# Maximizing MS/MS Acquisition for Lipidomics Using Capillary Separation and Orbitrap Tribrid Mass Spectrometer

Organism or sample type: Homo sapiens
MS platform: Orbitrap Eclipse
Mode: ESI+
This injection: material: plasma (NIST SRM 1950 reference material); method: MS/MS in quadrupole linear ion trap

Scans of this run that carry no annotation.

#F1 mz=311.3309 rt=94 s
56.9380; 6 / 58.9600; 3
68.9370; 3 / 71.0800; 3
73.0230; 20 / 83.0860; 3
85.1001; 3 / 91.0971; 19
97.0231; 3 / 101.0610; 2
221.0460; 94 / 225.0430; 38
226.9491; 5 / 235.1760; 3
238.9820; 100 / 252.9840; 2
293.1400; 3

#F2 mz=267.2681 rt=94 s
54.9620; 19 / 56.9011; 88
68.9331; 29 / 81.1070; 37
82.8841; 29 / 84.9420; 51
95.0650; 52 / 96.9651; 18
99.0671; 61 / 107.0830; 29
109.0861; 35 / 123.0981; 29
125.0041; 21 / 137.0110; 22
149.1030; 45 / 151.0540; 34
164.9221; 33 / 175.1471; 20
189.0201; 16 / 193.0491; 22
197.0570; 17 / 207.0161; 24
212.9070; 20 / 220.9561; 19
225.1790; 22 / 231.0750; 19
244.1000; 23 / 249.1090; 100

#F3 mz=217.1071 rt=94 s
76.9680; 17 / 95.0650; 100
105.0500; 18 / 140.9660; 32

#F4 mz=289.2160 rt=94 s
64.9561; 7 / 69.1031; 13
71.0600; 10 / 81.0490; 13
85.0810; 7 / 91.0980; 9
94.9900; 10 / 97.0521; 10
99.0670; 100 / 107.0540; 7
109.0800; 10 / 119.0451; 10
121.1081; 13 / 135.0691; 14
144.9850; 12 / 146.9820; 9
147.9771; 10 / 153.0110; 8
161.0710; 6 / 162.9531; 9
164.0720; 6 / 172.9811; 17
189.1390; 10 / 191.0131; 8
213.1040; 10 / 216.1930; 7
228.9761; 8 / 271.0211; 35

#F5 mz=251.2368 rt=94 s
56.9430; 6 / 59.0330; 100
93.0831; 2 / 95.0410; 14
97.1050; 3 / 98.9480; 24
104.9621; 3 / 107.0581; 3
109.0740; 3 / 111.0691; 3
120.0360; 9 / 123.1320; 3
134.9840; 2 / 144.9360; 2
149.0760; 21 / 152.1471; 2
153.1070; 8 / 174.9781; 5
177.0590; 2 / 187.1030; 3
191.0370; 3 / 193.2171; 3
195.1050; 4 / 209.0360; 3
233.1801; 14

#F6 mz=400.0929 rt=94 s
54.9661; 12 / 56.0450; 11
57.0180; 36 / 70.9850; 32
72.0900; 16 / 83.0881; 23
86.1110; 21 / 88.0820; 56
99.0800; 17 / 100.9711; 42
111.0630; 25 / 111.9921; 17
129.1600; 36 / 130.1120; 42
131.0710; 15 / 183.1490; 10
198.9940; 37 / 200.0020; 34
213.0280; 45 / 213.8771; 21
215.0530; 43 / 241.0020; 34
242.8491; 11 / 258.9741; 100
277.1030; 14 / 299.1011; 15
309.6770; 13 / 382.3981; 17

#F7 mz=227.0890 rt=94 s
54.9361; 100 / 56.9891; 3
69.0101; 3 / 72.9510; 25
81.0610; 2 / 83.0551; 61
84.9740; 2 / 95.0501; 3
107.0570; 2 / 109.0880; 2
121.0820; 3 / 123.0510; 4
135.1410; 2 / 148.9911; 2
209.0901; 5

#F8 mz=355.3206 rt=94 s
56.8901; 18 / 68.9820; 9
70.9300; 8 / 73.0350; 80
75.0530; 15 / 83.0250; 9
86.9711; 21 / 91.0290; 100
92.9571; 27 / 97.9950; 9
111.1270; 21 / 114.1211; 11
121.1600; 10 / 123.0360; 14
135.1150; 7 / 145.1190; 10
149.1380; 9 / 172.9090; 9
180.8120; 9 / 205.1060; 8
212.8920; 8 / 213.2551; 7
215.2060; 8 / 284.8070; 18
285.1470; 8 / 287.0370; 92
299.1270; 7 / 339.3671; 8

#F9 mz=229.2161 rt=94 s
54.9850; 7 / 56.9390; 2
66.9771; 3 / 68.9861; 17
82.9380; 3 / 88.0280; 6
95.0741; 5 / 97.1090; 3
100.1111; 100 / 100.8510; 2
108.0611; 26 / 109.0280; 3
110.9820; 2 / 114.0740; 15
115.0400; 6 / 123.0880; 4
142.0291; 2 / 151.0120; 2

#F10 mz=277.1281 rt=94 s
56.9650; 28 / 80.9661; 5
83.0220; 6 / 99.0230; 5
105.0000; 6 / 119.1070; 5
128.8611; 6 / 133.0780; 7
135.0171; 6 / 137.1261; 6
138.8801; 5 / 148.8730; 7
156.8740; 46 / 159.0530; 27
161.0860; 15 / 172.9670; 5
177.0691; 7 / 179.0690; 19
183.0350; 12 / 203.0500; 9
217.2020; 7 / 219.0361; 10
221.0260; 18 / 231.1091; 5
235.1660; 100 / 249.1141; 5
258.7960; 7 / 259.1171; 8

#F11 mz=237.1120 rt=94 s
54.8980; 28 / 56.9970; 54
58.9150; 66 / 67.0360; 29
69.0290; 31 / 81.0631; 29
83.0530; 38 / 93.0230; 35
95.1240; 100 / 97.0450; 39
105.0940; 48 / 107.0500; 38
111.0900; 31 / 121.1150; 71
123.0830; 25 / 124.9930; 31
135.1770; 55 / 144.9980; 35
149.0990; 32 / 155.0120; 25
159.1660; 31 / 163.1170; 31
177.0830; 29 / 179.0921; 56
181.1600; 27 / 191.1140; 30
219.0970; 32 / 220.0900; 78

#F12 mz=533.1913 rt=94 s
73.0100; 25 / 133.0471; 12
149.1270; 29 / 150.0380; 19
166.9111; 35 / 168.0290; 17
199.0041; 10 / 220.8070; 12
221.1240; 53 / 222.0900; 48
225.0851; 94 / 226.0231; 48
227.0970; 10 / 228.0181; 10
239.0710; 100 / 240.0510; 69
281.0730; 10 / 282.1610; 13
299.0540; 53 / 299.9180; 45
301.0240; 9 / 313.0140; 16
313.6890; 9 / 314.0780; 17
355.8950; 13 / 393.3551; 19
419.8740; 10 / 449.3971; 14

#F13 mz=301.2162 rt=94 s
69.0270; 10 / 95.0731; 8
99.0531; 17 / 109.0710; 8
113.0521; 15 / 122.9980; 10
126.0990; 12 / 145.0801; 6
151.0511; 11 / 159.0350; 15
161.1451; 8 / 165.0250; 8
173.0560; 6 / 174.9060; 9
198.9860; 7 / 211.0331; 23
213.0871; 8 / 214.9841; 17
215.9590; 24 / 219.1760; 10
222.0371; 7 / 223.2730; 6
241.9220; 100 / 255.2410; 19
259.7661; 16 / 260.2220; 11
264.7970; 8 / 283.0471; 52

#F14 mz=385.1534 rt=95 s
72.9730; 19 / 91.0790; 22
148.8120; 8 / 149.1431; 12
150.9811; 7 / 167.1450; 23
168.0470; 8 / 168.8361; 9
221.1241; 23 / 222.1620; 12
223.0650; 34 / 225.0080; 80
226.0360; 36 / 227.0060; 100
227.9641; 7 / 229.0290; 23
238.8900; 11 / 239.2100; 19
240.0131; 10 / 241.0430; 57
246.0630; 7 / 295.0730; 6
297.1700; 16 / 298.0710; 12
298.9380; 21 / 300.8740; 25
301.2220; 12 / 331.2131; 9

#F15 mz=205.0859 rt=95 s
56.9080; 24 / 58.9321; 40
82.9700; 29 / 86.0440; 27
87.9601; 76 / 93.9181; 27
97.0231; 34 / 100.0600; 100
105.0460; 29 / 111.0920; 31
114.0720; 16 / 119.1250; 59
122.0490; 25 / 124.0741; 67
132.8550; 17 / 134.9640; 21
136.0741; 34 / 146.9171; 17
148.0450; 56 / 149.0881; 37
150.0071; 63 / 151.9930; 17
159.9141; 77 / 163.1931; 19
167.9811; 28 / 174.0951; 27
177.9511; 36 / 188.0810; 70

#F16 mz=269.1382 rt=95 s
54.8920; 58 / 56.8891; 28
57.9110; 7 / 70.1020; 6
71.0930; 13 / 72.0680; 5
82.9740; 10 / 87.9820; 10
99.0800; 100 / 99.9560; 40
108.9200; 5 / 111.0300; 5
133.0760; 4 / 137.9001; 4
147.0680; 3 / 147.9571; 3
153.0801; 4 / 157.9610; 28
180.1200; 4 / 182.1440; 3
185.0800; 8 / 196.2320; 5
209.2460; 5 / 210.9540; 4
213.9561; 6 / 216.0760; 7
242.1261; 5 / 251.9741; 6

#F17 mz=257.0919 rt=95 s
54.8970; 18 / 57.0220; 54
69.0511; 21 / 71.0560; 28
81.0800; 10 / 83.0971; 17
91.0450; 18 / 95.0670; 21
97.0840; 22 / 103.0991; 10
107.0250; 13 / 108.0330; 100
109.0950; 21 / 111.1120; 20
119.0160; 12 / 120.9420; 15
121.9940; 23 / 136.0361; 63
142.1481; 27 / 145.1400; 13
159.0370; 22 / 173.2220; 13
196.9331; 13 / 199.0730; 10
211.0221; 21 / 215.1031; 12
229.0230; 10 / 239.1591; 13

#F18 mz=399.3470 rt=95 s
54.9740; 23 / 56.9610; 76
57.9300; 19 / 59.0060; 14
70.9600; 40 / 85.0490; 35
88.0110; 45 / 101.0550; 67
102.0510; 29 / 111.0910; 78
112.0171; 58 / 129.0680; 95
158.1270; 14 / 199.0560; 100
200.0290; 42 / 214.0210; 47
215.0351; 39 / 240.7960; 51
241.1260; 15 / 259.0941; 58
265.0261; 12 / 301.1230; 19
319.3180; 31 / 329.1110; 16
337.3141; 14 / 347.2590; 21
381.9301; 13 / 382.3051; 23

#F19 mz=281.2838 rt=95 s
54.9440; 9 / 56.9980; 20
58.9861; 12 / 69.0420; 6
71.0221; 8 / 72.9761; 57
80.9480; 7 / 90.9890; 44
95.1011; 19 / 97.1290; 11
109.0620; 14 / 111.1040; 8
122.9881; 16 / 136.9741; 8
146.9900; 10 / 148.9840; 12
149.9271; 8 / 151.0120; 28
162.8931; 7 / 195.0300; 7
207.1511; 8 / 223.1470; 8
225.0260; 8 / 229.1940; 12
235.0991; 10 / 263.1520; 22
264.9580; 57 / 267.0470; 100

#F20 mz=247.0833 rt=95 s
44.9050; 23 / 54.9520; 33
56.9760; 38 / 58.9990; 40
69.0621; 54 / 83.1060; 24
91.1040; 24 / 93.0191; 32
94.9831; 52 / 100.0680; 49
105.0001; 25 / 107.1190; 27
109.1090; 24 / 114.9731; 34
116.0460; 48 / 121.0321; 32
133.1160; 32 / 134.9821; 30
147.0910; 20 / 159.0480; 23
162.9420; 35 / 164.9951; 25
177.2010; 42 / 187.0091; 30
191.0620; 22 / 201.0330; 22
223.9830; 100 / 229.2330; 77

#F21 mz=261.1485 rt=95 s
54.9380; 48 / 56.9070; 66
70.9730; 32 / 81.0710; 72
83.0380; 37 / 86.0140; 34
95.1161; 72 / 107.0721; 57
113.1450; 38 / 119.0460; 41
121.1360; 41 / 132.9810; 32
135.1150; 32 / 137.0861; 49
143.9821; 47 / 144.9790; 30
147.1590; 31 / 148.8820; 66
158.9441; 80 / 160.0230; 57
168.8931; 36 / 173.1500; 50
201.0261; 76 / 215.0420; 50
215.9001; 64 / 217.2210; 50
243.1170; 100 / 244.1630; 33

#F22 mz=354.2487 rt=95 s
56.9280; 15 / 58.9600; 55
85.0690; 13 / 87.0360; 100
88.1231; 39 / 92.0291; 7
98.0210; 13 / 99.0011; 11
100.0370; 25 / 100.9761; 14
103.0441; 11 / 116.9880; 22
142.0561; 13 / 151.1780; 7
167.2151; 6 / 169.8590; 10
174.9881; 13 / 201.1211; 9
202.1200; 7 / 205.1820; 11
206.9831; 11 / 210.0901; 9
249.9790; 9 / 255.2830; 9
276.9870; 10 / 292.0211; 8
319.3070; 6 / 336.2740; 11

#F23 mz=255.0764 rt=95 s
54.9680; 41 / 57.0100; 100
66.9000; 18 / 68.9520; 56
70.9921; 34 / 81.0601; 18
82.9600; 42 / 85.0420; 20
95.1211; 56 / 97.0880; 65
99.0230; 35 / 105.0010; 17
107.0720; 42 / 111.1310; 28
114.1490; 34 / 120.8930; 42
123.0110; 41 / 125.0130; 26
137.0131; 30 / 142.1500; 46
149.0601; 29 / 150.9130; 18
152.9960; 18 / 161.0521; 17
199.1641; 27 / 213.2380; 20
227.0791; 21 / 237.0901; 46

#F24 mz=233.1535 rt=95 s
54.9620; 36 / 69.0440; 24
70.0730; 18 / 83.0500; 16
94.9881; 17 / 98.9301; 59
100.0530; 29 / 101.0691; 32
105.0070; 25 / 111.1010; 15
121.0920; 15 / 132.9420; 27
141.1390; 16 / 147.9241; 20
149.9731; 23 / 151.1130; 22
161.0590; 23 / 173.9690; 40
174.9430; 17 / 186.1221; 22
189.1450; 16 / 204.1390; 100
204.7980; 15 / 206.0221; 36
211.8800; 15 / 214.0820; 20
221.8670; 23 / 230.0690; 18

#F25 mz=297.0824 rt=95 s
54.9070; 17 / 56.9931; 10
70.9871; 8 / 73.0231; 22
73.9970; 8 / 80.9531; 11
82.0480; 17 / 86.8740; 9
89.0220; 12 / 91.0080; 20
91.9670; 18 / 99.0030; 21
101.0110; 8 / 147.1571; 10
177.1991; 7 / 182.1051; 9
225.0350; 11 / 226.0271; 37
227.0270; 47 / 228.0930; 100
229.0800; 9 / 229.9301; 18
240.9121; 7 / 265.9450; 8
280.0321; 17 / 281.2341; 10
282.1870; 14 / 283.8541; 19

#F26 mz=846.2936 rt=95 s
107.9470; 19 / 149.0470; 17
166.9220; 14 / 220.8780; 35
221.2450; 67 / 224.7490; 21
239.0570; 100 / 251.1780; 17
295.1330; 27 / 298.9010; 44
299.2290; 31 / 344.2570; 14
369.1651; 44 / 396.8390; 15
413.7041; 13 / 486.0440; 17
498.8871; 28 / 515.2440; 13
620.5980; 16 / 635.7080; 23
641.9560; 15 / 663.8951; 24
681.4510; 20 / 695.5680; 16
726.3870; 12 / 776.7581; 14
790.9220; 13 / 811.3000; 16

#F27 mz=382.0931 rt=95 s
59.0250; 11 / 82.9301; 7
99.1240; 4 / 107.8550; 7
109.1430; 9 / 133.1670; 9
154.9001; 5 / 163.9361; 15
174.9651; 6 / 176.0281; 5
179.1621; 6 / 197.0401; 31
207.9980; 7 / 215.0300; 9
225.2680; 7 / 239.1990; 7
240.9910; 100 / 243.1940; 5
258.8971; 29 / 268.1880; 7
319.1480; 15 / 322.0990; 13
324.2740; 5 / 326.0770; 7
334.2110; 6 / 351.1850; 8
363.8130; 5 / 364.2700; 5

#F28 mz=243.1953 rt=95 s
57.0320; 78 / 68.9900; 33
82.9590; 43 / 85.0520; 20
86.0581; 20 / 97.1160; 30
101.0841; 23 / 105.0690; 47
109.0470; 32 / 113.0270; 100
128.1640; 27 / 129.1010; 21
135.0610; 44 / 141.1060; 23
143.1240; 28 / 145.0590; 42
148.9551; 23 / 159.0241; 74
162.8791; 26 / 170.1161; 20
170.8930; 38 / 172.8690; 25
183.1520; 30 / 186.8690; 31
201.9360; 28 / 215.1040; 24
220.0241; 37 / 225.0670; 26

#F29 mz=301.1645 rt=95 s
56.9001; 16 / 69.0380; 10
83.0591; 9 / 94.9771; 11
96.9641; 8 / 99.0760; 23
112.9980; 32 / 121.1150; 10
126.0960; 8 / 132.9771; 10
145.0520; 12 / 166.8830; 8
173.1861; 18 / 182.8980; 9
187.0650; 12 / 211.0900; 10
212.8501; 14 / 214.8700; 26
215.8450; 29 / 218.9910; 9
229.2861; 8 / 241.9360; 100
247.0390; 11 / 255.0870; 33
256.9760; 9 / 273.2641; 13
283.0100; 26 / 284.9011; 13

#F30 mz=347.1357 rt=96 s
57.0020; 19 / 69.0060; 9
83.0400; 9 / 107.8560; 13
111.0580; 22 / 121.0470; 7
137.1130; 8 / 142.1160; 9
149.0881; 23 / 162.9001; 11
165.1101; 18 / 178.9661; 11
197.9801; 9 / 205.0271; 12
214.0110; 11 / 219.1010; 13
223.9740; 100 / 227.1841; 7
231.0380; 9 / 241.2740; 9
248.8430; 9 / 252.8540; 13
268.2590; 10 / 275.8580; 8
281.7870; 8 / 294.1520; 8
319.0081; 17 / 329.2010; 34
